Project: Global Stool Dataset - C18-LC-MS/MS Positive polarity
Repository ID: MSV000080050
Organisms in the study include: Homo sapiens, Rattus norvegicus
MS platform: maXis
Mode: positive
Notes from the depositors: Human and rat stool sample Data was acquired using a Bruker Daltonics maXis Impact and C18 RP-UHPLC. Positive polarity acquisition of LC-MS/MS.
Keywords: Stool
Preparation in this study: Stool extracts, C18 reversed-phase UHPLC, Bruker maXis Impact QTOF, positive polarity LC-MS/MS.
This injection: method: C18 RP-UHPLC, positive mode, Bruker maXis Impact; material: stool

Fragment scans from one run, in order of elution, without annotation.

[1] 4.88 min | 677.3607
peaks = [(133.0837, 29), (137.0584, 4), (155.0677, 5), (177.1103, 13), (180.0988, 6), (261.1302, 5), (305.1546, 5), (331.1713, 4), (349.1773, 5), (393.2066, 6), (437.2302, 11), (481.2567, 8), (525.2830, 8), (674.3480, 30), (674.8525, 22), (675.3516, 15), (675.8533, 4), (677.3588, 100)]

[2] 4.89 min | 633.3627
peaks = [(111.0427, 21), (113.0584, 13), (131.0691, 10), (133.0846, 100), (134.0881, 11), (137.0574, 13), (153.0521, 10), (155.0689, 28), (177.1098, 46), (195.1213, 11), (199.0937, 17), (239.1472, 11), (243.1196, 10), (287.1469, 14), (375.1964, 8), (630.3244, 17), (630.8259, 25), (631.3266, 9)]

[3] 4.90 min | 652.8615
peaks = [(133.0840, 100), (137.0575, 18), (155.0689, 26), (177.1104, 46), (195.1200, 22), (217.1023, 24), (243.1200, 18), (261.1276, 37), (287.1440, 22), (305.1540, 35), (349.1803, 57), (393.2050, 48), (437.2295, 65), (438.2363, 16), (481.2574, 45), (525.2816, 40), (569.3061, 18), (630.3220, 24)]

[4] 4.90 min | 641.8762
peaks = [(133.0843, 100), (155.0681, 31), (175.0953, 17), (177.1093, 49), (180.1007, 19), (195.1187, 15), (217.1006, 25), (243.1187, 20), (261.1279, 46), (283.1714, 15), (305.1542, 39), (349.1785, 51), (393.2033, 64), (437.2313, 50), (438.2361, 16), (481.2562, 39), (525.2817, 39), (569.3106, 16)]

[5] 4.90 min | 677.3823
peaks = [(111.0436, 12), (133.0844, 100), (137.0580, 16), (155.0674, 22), (175.0945, 13), (177.1093, 37), (195.1213, 12), (199.0928, 11), (283.1710, 13), (287.1458, 12), (305.1532, 14), (331.1714, 13), (375.1953, 19), (419.2206, 11), (481.2550, 11), (674.3477, 53), (674.8502, 37), (675.3504, 31)]

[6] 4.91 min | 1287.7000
peaks = [(111.0473, 2), (131.0687, 2), (133.0850, 6), (134.0907, 2), (137.0574, 2), (141.0552, 2), (155.0680, 3), (177.1111, 4), (199.0928, 2), (218.0999, 2), (221.1346, 2), (243.1198, 3), (303.1766, 2), (331.1731, 3), (375.1961, 4), (419.2185, 3), (463.2473, 2), (1287.7001, 100)]

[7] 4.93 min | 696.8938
peaks = [(133.0859, 100), (137.0584, 21), (155.0691, 22), (177.1117, 54), (180.1013, 40), (217.1070, 22), (261.1304, 20), (283.1720, 19), (287.1459, 26), (305.1571, 53), (349.1824, 57), (393.2090, 32), (413.1218, 52), (415.2527, 24), (437.2359, 43), (481.2618, 64), (525.2899, 45), (569.3077, 24)]

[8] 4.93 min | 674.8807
peaks = [(111.0431, 15), (133.0854, 100), (155.0689, 24), (177.1118, 50), (217.1028, 16), (243.1239, 23), (249.1111, 18), (261.1310, 23), (287.1482, 21), (305.1568, 35), (331.1743, 17), (349.1835, 29), (375.1985, 23), (393.2072, 31), (419.2271, 15), (437.2351, 36), (481.2614, 36), (525.2870, 25)]

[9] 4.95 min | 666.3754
peaks = [(111.0450, 20), (133.0863, 100), (155.0714, 19), (177.1119, 43), (180.1034, 15), (217.1052, 39), (243.1232, 17), (261.1318, 53), (287.1467, 18), (305.1572, 44), (349.1844, 54), (393.2091, 53), (437.2354, 57), (438.2406, 22), (481.2624, 71), (525.2891, 51), (526.2906, 15), (569.3169, 20)]

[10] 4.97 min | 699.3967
peaks = [(111.0423, 11), (133.0847, 77), (155.0679, 17), (177.1114, 43), (180.1015, 9), (287.1458, 13), (305.1542, 11), (331.1706, 12), (349.1794, 11), (375.1964, 9), (393.2062, 15), (437.2328, 13), (481.2587, 16), (525.2855, 16), (696.3636, 100), (696.8655, 73), (697.3646, 48), (697.8657, 19)]

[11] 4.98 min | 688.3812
peaks = [(111.0433, 14), (133.0850, 100), (137.0616, 16), (155.0684, 17), (177.1103, 43), (217.1040, 15), (243.1209, 15), (261.1275, 32), (287.1458, 23), (305.1541, 35), (331.1707, 18), (349.1797, 44), (375.1950, 16), (393.2046, 50), (437.2334, 42), (481.2576, 49), (525.2836, 32), (569.3085, 17)]

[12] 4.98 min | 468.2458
peaks = [(156.0749, 6), (180.1006, 2), (212.1297, 2), (225.1381, 2), (271.1398, 4), (272.1385, 4), (283.1411, 2), (285.1574, 22), (286.1591, 5), (342.1535, 2), (343.1624, 20), (344.1702, 100), (345.1732, 19), (346.1776, 4), (468.2447, 9)]

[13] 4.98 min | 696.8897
peaks = [(133.0847, 100), (137.0581, 15), (155.0685, 19), (173.0779, 11), (177.1108, 48), (221.1370, 13), (243.1199, 13), (261.1298, 18), (287.1465, 22), (305.1554, 32), (331.1728, 13), (349.1809, 19), (375.1992, 14), (393.2075, 25), (437.2319, 33), (481.2578, 32), (525.2829, 28), (569.3138, 12)]

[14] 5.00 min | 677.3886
peaks = [(111.0425, 17), (113.0590, 9), (133.0848, 100), (134.0881, 12), (137.0586, 18), (155.0687, 19), (157.0845, 9), (175.0944, 15), (177.1107, 48), (199.0931, 11), (221.1353, 9), (239.1460, 12), (243.1199, 11), (283.1725, 9), (287.1454, 11), (331.1706, 11), (674.3488, 18), (674.8513, 14)]

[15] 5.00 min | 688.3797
peaks = [(133.0848, 100), (137.0586, 21), (173.0764, 20), (177.1104, 83), (199.0924, 22), (217.1020, 35), (261.1278, 35), (287.1449, 20), (305.1538, 42), (331.1704, 22), (349.1788, 56), (393.2047, 56), (437.2314, 71), (438.2341, 27), (481.2576, 77), (482.2614, 20), (525.2819, 56), (569.3071, 35)]

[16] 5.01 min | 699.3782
peaks = [(133.0842, 19), (137.0577, 3), (177.1106, 9), (199.0926, 3), (261.1281, 4), (287.1451, 4), (305.1531, 4), (349.1798, 5), (393.2033, 5), (437.2301, 7), (481.2554, 8), (525.2828, 7), (569.3084, 3), (696.3611, 30), (696.8639, 19), (697.3639, 14), (697.8688, 4), (699.3714, 100)]

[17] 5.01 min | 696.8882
peaks = [(111.0430, 14), (133.0845, 100), (155.0679, 19), (177.1101, 49), (199.0950, 12), (217.1011, 12), (261.1282, 19), (287.1445, 18), (305.1551, 30), (349.1798, 35), (375.1953, 12), (393.2054, 31), (437.2319, 47), (438.2384, 12), (481.2573, 44), (525.2840, 33), (569.3077, 25), (613.3370, 12)]

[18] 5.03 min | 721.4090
peaks = [(111.0434, 11), (133.0853, 74), (155.0696, 11), (177.1108, 47), (243.1212, 12), (261.1281, 11), (287.1460, 14), (305.1554, 11), (349.1812, 14), (375.1988, 13), (393.2066, 20), (437.2354, 15), (481.2599, 21), (525.2861, 13), (718.3796, 100), (718.8799, 62), (719.3813, 54), (719.8901, 21)]

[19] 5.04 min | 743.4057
peaks = [(133.0857, 44), (137.0583, 6), (155.0692, 6), (177.1120, 21), (221.1377, 6), (305.1560, 8), (349.1818, 6), (393.2056, 7), (419.2225, 6), (437.2348, 9), (481.2594, 12), (525.2855, 12), (569.3118, 6), (740.3910, 25), (740.8953, 13), (741.3947, 13), (741.8969, 6), (743.4015, 100)]

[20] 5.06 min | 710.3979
peaks = [(133.0855, 100), (134.0897, 15), (177.1116, 48), (180.1005, 15), (217.1051, 17), (221.1364, 18), (243.1200, 24), (261.1303, 32), (305.1553, 39), (349.1817, 50), (393.2079, 49), (437.2346, 53), (481.2608, 57), (482.2647, 19), (525.2841, 61), (526.2907, 17), (569.3118, 37), (613.3392, 17)]

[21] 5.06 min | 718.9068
peaks = [(133.0856, 100), (137.0594, 12), (155.0699, 15), (175.0954, 16), (177.1116, 41), (199.0960, 16), (243.1214, 17), (261.1285, 12), (287.1472, 12), (305.1555, 20), (331.1723, 11), (349.1824, 22), (393.2072, 25), (437.2336, 32), (481.2610, 44), (525.2849, 36), (569.3126, 14), (613.3380, 12)]

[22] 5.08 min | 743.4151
peaks = [(111.0438, 16), (133.0855, 80), (155.0693, 23), (177.1115, 42), (243.1232, 11), (261.1315, 11), (305.1563, 19), (349.1823, 24), (375.1973, 11), (393.2083, 23), (437.2341, 22), (481.2604, 30), (525.2875, 17), (569.3152, 18), (740.3945, 100), (740.8969, 72), (741.3978, 41), (741.8958, 18)]

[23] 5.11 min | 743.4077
peaks = [(133.0852, 23), (137.0594, 3), (155.0703, 4), (177.1113, 11), (221.1375, 3), (305.1546, 4), (349.1817, 4), (393.2088, 4), (437.2331, 6), (481.2595, 8), (525.2853, 8), (526.2917, 4), (569.3149, 5), (740.3939, 23), (740.8961, 14), (741.3961, 12), (741.8984, 4), (743.4018, 100)]

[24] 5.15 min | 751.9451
peaks = [(133.0851, 100), (155.0685, 13), (177.1109, 46), (199.0937, 12), (221.1375, 14), (239.1457, 14), (283.1741, 10), (287.1474, 11), (305.1561, 23), (349.1818, 26), (371.2268, 10), (375.1970, 13), (393.2082, 23), (437.2321, 29), (481.2585, 33), (525.2849, 29), (569.3097, 17), (613.3411, 12)]

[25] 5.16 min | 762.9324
peaks = [(133.0854, 100), (137.0592, 16), (155.0697, 14), (175.0962, 16), (177.1107, 70), (199.0968, 14), (243.1225, 17), (261.1281, 15), (287.1475, 23), (305.1544, 17), (331.1743, 13), (349.1815, 26), (393.2078, 27), (437.2325, 28), (481.2599, 43), (525.2866, 37), (569.3113, 28), (613.3342, 20)]

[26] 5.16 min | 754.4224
peaks = [(131.0687, 13), (133.0852, 100), (144.0745, 13), (155.0688, 13), (175.0958, 13), (177.1113, 44), (221.1350, 17), (243.1206, 14), (261.1302, 15), (287.1477, 13), (305.1552, 23), (349.1807, 30), (393.2076, 25), (437.2329, 38), (481.2598, 41), (525.2843, 26), (569.3128, 30), (613.3347, 17)]

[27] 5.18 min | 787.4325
peaks = [(133.0854, 17), (134.0893, 3), (177.1112, 8), (261.1286, 3), (305.1565, 4), (331.1736, 2), (349.1824, 4), (393.2082, 6), (437.2345, 7), (481.2603, 7), (525.2834, 7), (569.3130, 6), (613.3376, 3), (784.4178, 14), (784.9218, 17), (785.4215, 10), (785.9196, 3), (787.4285, 100)]

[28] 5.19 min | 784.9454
peaks = [(111.0431, 12), (133.0854, 100), (155.0693, 13), (175.0948, 16), (177.1113, 49), (199.0941, 13), (243.1207, 11), (261.1300, 14), (305.1549, 20), (331.1726, 16), (349.1817, 30), (393.2073, 33), (437.2326, 27), (481.2606, 33), (482.2609, 12), (525.2849, 33), (569.3127, 28), (613.3361, 18)]

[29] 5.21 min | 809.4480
peaks = [(133.0856, 20), (134.0893, 3), (177.1110, 11), (305.1543, 3), (331.1695, 3), (349.1802, 4), (375.2020, 3), (393.2087, 6), (437.2324, 7), (481.2593, 6), (525.2870, 6), (569.3116, 6), (613.3386, 4), (806.4317, 14), (806.9335, 15), (807.4330, 10), (807.9343, 4), (809.4421, 100)]

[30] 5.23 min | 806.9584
peaks = [(133.0850, 100), (137.0599, 15), (155.0690, 18), (175.0935, 20), (177.1110, 66), (221.1373, 20), (261.1281, 17), (305.1558, 22), (331.1717, 15), (349.1826, 34), (393.2078, 44), (419.2259, 15), (437.2319, 41), (481.2598, 42), (525.2874, 46), (526.2869, 14), (569.3115, 40), (613.3387, 16)]

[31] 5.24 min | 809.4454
peaks = [(133.0856, 23), (155.0701, 7), (177.1115, 15), (221.1373, 4), (287.1481, 4), (305.1551, 4), (349.1803, 7), (393.2072, 7), (437.2336, 7), (463.2509, 4), (481.2630, 9), (525.2860, 8), (569.3103, 9), (613.3397, 5), (806.4331, 15), (806.9348, 13), (807.4359, 7), (809.4407, 100)]

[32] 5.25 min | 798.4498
peaks = [(131.0708, 17), (133.0849, 100), (137.0600, 18), (155.0698, 22), (177.1119, 58), (180.0999, 22), (221.1368, 18), (243.1226, 16), (261.1294, 23), (305.1573, 24), (349.1800, 28), (393.2072, 36), (437.2317, 30), (481.2609, 47), (482.2599, 22), (525.2856, 36), (569.3105, 38), (613.3372, 22)]

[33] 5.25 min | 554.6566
peaks = [(91.0468, 13), (111.0424, 14), (113.0594, 18), (133.0853, 100), (155.0696, 18), (177.1110, 30), (180.0999, 18), (199.0948, 13), (233.0687, 13), (261.1310, 11), (283.1722, 11), (305.1566, 15), (349.1811, 15), (393.2075, 27), (437.2358, 30), (481.2571, 31), (525.2842, 25), (533.2687, 13)]

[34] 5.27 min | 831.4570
peaks = [(133.0857, 22), (177.1121, 12), (180.1009, 66), (181.1051, 6), (303.1691, 55), (304.1706, 11), (349.1823, 7), (393.2079, 6), (403.0944, 7), (437.2318, 6), (481.2615, 7), (525.2857, 8), (528.1760, 8), (569.3102, 5), (828.4440, 14), (828.9464, 15), (829.4459, 7), (831.4540, 100)]

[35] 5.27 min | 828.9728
peaks = [(133.0850, 67), (177.1109, 38), (180.1006, 100), (181.1042, 11), (287.1451, 10), (303.1690, 81), (304.1716, 17), (305.1555, 10), (349.1802, 15), (393.2086, 11), (403.0935, 18), (437.2324, 16), (463.2505, 9), (481.2592, 21), (525.2872, 19), (528.1778, 13), (569.3101, 24), (613.3342, 10)]

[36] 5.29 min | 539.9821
peaks = [(91.0464, 15), (111.0443, 17), (113.0586, 17), (117.0887, 10), (120.0818, 12), (133.0852, 100), (134.0915, 22), (136.0786, 14), (137.0587, 19), (139.0740, 10), (175.0936, 13), (177.1123, 37), (180.1009, 32), (261.1266, 10), (327.2032, 10), (331.1708, 13), (343.1652, 14), (525.2912, 10)]

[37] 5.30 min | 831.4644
peaks = [(111.0441, 9), (133.0851, 55), (137.0606, 7), (175.0958, 8), (177.1109, 28), (180.1007, 100), (181.1045, 7), (287.1457, 7), (303.1687, 39), (304.1719, 11), (305.1827, 7), (403.0936, 14), (481.2593, 9), (525.2865, 9), (528.1784, 12), (828.4447, 9), (828.9448, 12), (831.4534, 82)]

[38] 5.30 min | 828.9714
peaks = [(113.0577, 8), (133.0850, 78), (175.0968, 8), (177.1111, 57), (180.1003, 100), (221.1354, 13), (303.1673, 45), (304.1713, 11), (305.1826, 10), (349.1817, 10), (393.2063, 10), (403.0929, 18), (437.2310, 10), (463.2485, 10), (481.2599, 12), (525.2848, 12), (528.1767, 18), (569.3087, 19)]

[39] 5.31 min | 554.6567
peaks = [(111.0433, 28), (113.0589, 16), (124.0790, 8), (131.0688, 9), (133.0850, 100), (134.0898, 19), (137.0591, 23), (155.0683, 15), (155.0971, 8), (175.0913, 8), (177.1103, 33), (180.1034, 15), (199.0984, 8), (239.1483, 8), (287.1477, 8), (343.1602, 9), (437.2293, 8), (481.2598, 12)]

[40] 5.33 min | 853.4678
peaks = [(133.0850, 46), (137.0577, 5), (155.0693, 5), (177.1105, 23), (221.1368, 6), (331.1739, 5), (349.1807, 6), (393.2072, 7), (437.2332, 7), (463.2450, 6), (481.2602, 9), (525.2833, 7), (569.3100, 9), (613.3376, 9), (850.4537, 12), (850.9603, 16), (851.4587, 9), (853.4639, 100)]

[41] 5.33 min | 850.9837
peaks = [(131.0712, 14), (133.0845, 100), (137.0575, 11), (155.0694, 13), (175.0954, 18), (177.1114, 55), (178.1145, 12), (180.1003, 14), (221.1384, 13), (243.1193, 12), (287.1422, 15), (349.1823, 21), (393.2067, 17), (437.2383, 22), (481.2616, 17), (525.2835, 28), (569.3110, 22), (613.3369, 19)]

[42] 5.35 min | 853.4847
peaks = [(113.0582, 11), (133.0847, 100), (155.0688, 15), (175.0955, 10), (177.1107, 60), (180.0995, 10), (221.1373, 18), (239.1481, 9), (243.1194, 9), (303.1672, 9), (331.1728, 8), (437.2359, 9), (481.2574, 9), (507.2736, 8), (525.2798, 9), (613.3359, 8), (850.4531, 11), (850.9677, 16)]

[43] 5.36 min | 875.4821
peaks = [(133.0849, 45), (144.0740, 5), (177.1114, 23), (243.1205, 6), (303.1689, 7), (349.1811, 5), (393.2050, 6), (419.2286, 7), (437.2346, 8), (525.2831, 10), (569.3136, 11), (593.3286, 12), (613.3323, 7), (872.4716, 12), (872.9736, 19), (873.4704, 12), (873.9763, 8), (875.4790, 100)]

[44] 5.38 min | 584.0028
peaks = [(91.0462, 11), (99.0439, 14), (111.0426, 21), (124.0762, 13), (133.0841, 100), (134.0883, 12), (137.0579, 18), (155.0689, 15), (177.1093, 47), (180.1010, 14), (205.0949, 16), (221.1366, 15), (265.1526, 12), (318.1775, 24), (343.1631, 18), (437.2298, 12), (481.2572, 18), (525.2832, 13)]

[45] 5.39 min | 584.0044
peaks = [(95.0472, 11), (99.0440, 10), (111.0429, 10), (113.0588, 15), (120.0795, 15), (124.0781, 9), (131.0679, 11), (133.0841, 100), (137.0575, 12), (155.0678, 9), (177.1048, 40), (180.0996, 10), (185.1604, 8), (205.0943, 20), (265.1508, 15), (290.1861, 11), (318.1764, 20), (343.1628, 13)]

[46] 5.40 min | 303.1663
peaks = [(91.0531, 8), (108.0780, 9), (116.0720, 10), (120.0790, 11), (121.0847, 10), (124.0747, 19), (136.1104, 9), (138.0901, 18), (162.0918, 9), (171.1113, 11), (172.0454, 10), (180.0995, 100), (181.1018, 15), (218.1466, 11), (226.1185, 11), (245.1290, 16), (257.1208, 14), (262.1198, 9)]

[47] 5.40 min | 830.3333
peaks = [(124.0746, 3), (133.0834, 2), (180.0999, 100), (181.1026, 10), (303.1667, 67), (304.1699, 16), (305.1746, 2), (391.0896, 4), (403.0912, 14), (404.0933, 3), (528.1730, 12), (529.1777, 3), (530.1870, 4)]

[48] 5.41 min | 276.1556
peaks = [(105.0329, 3), (112.0768, 4), (120.0791, 4), (123.0426, 100), (124.0445, 10), (131.0473, 4), (135.0832, 4), (137.1145, 4), (138.0902, 76), (139.0940, 15), (145.0634, 5), (149.0594, 5), (152.1041, 6), (153.1130, 8), (154.1202, 10), (163.0688, 5), (230.1173, 4), (276.1556, 54)]

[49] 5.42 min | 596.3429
peaks = [(166.0840, 3), (180.0991, 2), (285.1560, 3), (343.1612, 40), (344.1684, 100), (345.1739, 69), (346.1761, 12), (468.2416, 11), (469.2482, 13), (470.2587, 48), (471.2614, 13), (472.2654, 3), (593.3240, 13), (594.3275, 11), (596.3430, 10)]

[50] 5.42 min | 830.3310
peaks = [(124.0750, 4), (138.0888, 3), (177.1115, 2), (179.0906, 2), (180.0995, 100), (181.1024, 11), (301.1488, 2), (303.1659, 88), (304.1683, 12), (305.1778, 2), (391.0925, 4), (403.0893, 18), (404.0916, 2), (528.1729, 14), (529.1753, 4), (530.1823, 4)]

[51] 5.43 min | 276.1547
peaks = [(105.0310, 12), (109.0624, 7), (117.0711, 7), (121.1062, 9), (123.0426, 100), (124.0480, 13), (125.0512, 7), (138.0892, 92), (139.0926, 19), (145.0611, 7), (149.0558, 18), (153.1132, 16), (154.1206, 8), (155.1237, 7), (179.0940, 10), (186.1258, 7), (234.1266, 8), (276.1546, 50)]

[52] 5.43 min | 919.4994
peaks = [(131.0681, 10), (133.0839, 46), (157.0823, 9), (177.1099, 29), (180.0981, 13), (303.1666, 11), (349.1765, 8), (393.2021, 9), (463.2430, 9), (481.2531, 8), (525.2784, 11), (613.3303, 8), (657.3600, 10), (745.3998, 9), (916.4922, 13), (916.9880, 15), (917.4965, 11), (919.4968, 100)]

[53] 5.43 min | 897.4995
peaks = [(133.0843, 100), (134.0892, 13), (137.0564, 12), (155.0693, 12), (177.1089, 42), (180.0978, 32), (303.1679, 16), (331.1704, 12), (371.2230, 12), (419.2200, 12), (437.2350, 15), (459.2720, 12), (481.2564, 21), (569.3032, 13), (593.3233, 27), (613.3314, 13), (894.9797, 18), (895.4760, 13)]

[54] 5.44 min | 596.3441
peaks = [(166.0845, 4), (180.0996, 3), (285.1555, 3), (343.1616, 42), (344.1688, 100), (345.1748, 87), (346.1776, 14), (347.1813, 2), (468.2431, 12), (469.2491, 15), (470.2595, 59), (471.2621, 17), (472.2649, 3), (593.3250, 16), (594.3284, 15), (596.3445, 14)]

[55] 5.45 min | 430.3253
peaks = [(128.0689, 20), (133.0986, 9), (135.1148, 8), (136.0735, 16), (137.0771, 10), (147.1185, 8), (161.1309, 9), (180.0989, 25), (267.1345, 8), (273.1568, 9), (287.1296, 9), (301.1479, 10), (305.1314, 9), (338.1437, 8), (343.1617, 16), (344.1740, 8), (382.2470, 8), (430.3270, 100)]

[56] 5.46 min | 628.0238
peaks = [(111.0437, 18), (133.0842, 100), (134.0879, 18), (137.0576, 18), (155.0679, 23), (177.1086, 30), (180.1008, 39), (261.1328, 18), (349.1745, 18), (393.2017, 23), (437.2298, 26), (445.2101, 21), (481.2596, 37), (525.2804, 33), (526.2830, 24), (569.3037, 26), (570.3134, 19), (613.3315, 25)]

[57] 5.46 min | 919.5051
peaks = [(131.0681, 22), (133.0846, 95), (177.1096, 57), (180.0977, 25), (199.0905, 14), (283.1733, 14), (303.1660, 25), (309.1885, 12), (327.1963, 12), (349.1787, 15), (481.2529, 13), (525.2822, 16), (551.2961, 14), (569.3147, 19), (591.3110, 12), (613.3330, 13), (916.9850, 11), (919.4958, 100)]

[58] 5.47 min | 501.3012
peaks = [(98.0949, 14), (116.0692, 17), (132.0795, 13), (134.0946, 23), (180.1002, 3), (217.1673, 60), (218.1693, 13), (229.1513, 10), (245.1618, 100), (246.1646, 17), (273.1566, 56), (274.1595, 8), (343.1609, 4), (345.1386, 7), (441.3042, 7), (453.3042, 3), (483.3156, 9), (484.3223, 3)]

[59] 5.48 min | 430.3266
peaks = [(116.0682, 23), (120.0807, 17), (124.0755, 35), (128.0692, 26), (133.0970, 17), (156.0795, 15), (166.0834, 44), (180.0985, 31), (192.1038, 20), (210.1218, 20), (213.1067, 17), (227.1777, 16), (273.1283, 16), (273.1531, 18), (273.2180, 27), (343.1607, 27), (344.1691, 26), (430.3247, 100)]

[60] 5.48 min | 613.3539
peaks = [(111.0440, 15), (126.0931, 15), (133.0842, 100), (134.0884, 21), (137.0562, 20), (166.0837, 19), (175.0925, 23), (177.1107, 54), (180.1003, 54), (181.1024, 15), (195.1210, 15), (257.0900, 16), (303.1633, 26), (308.1898, 16), (349.1781, 15), (365.1429, 21), (366.1451, 15), (481.2574, 20)]
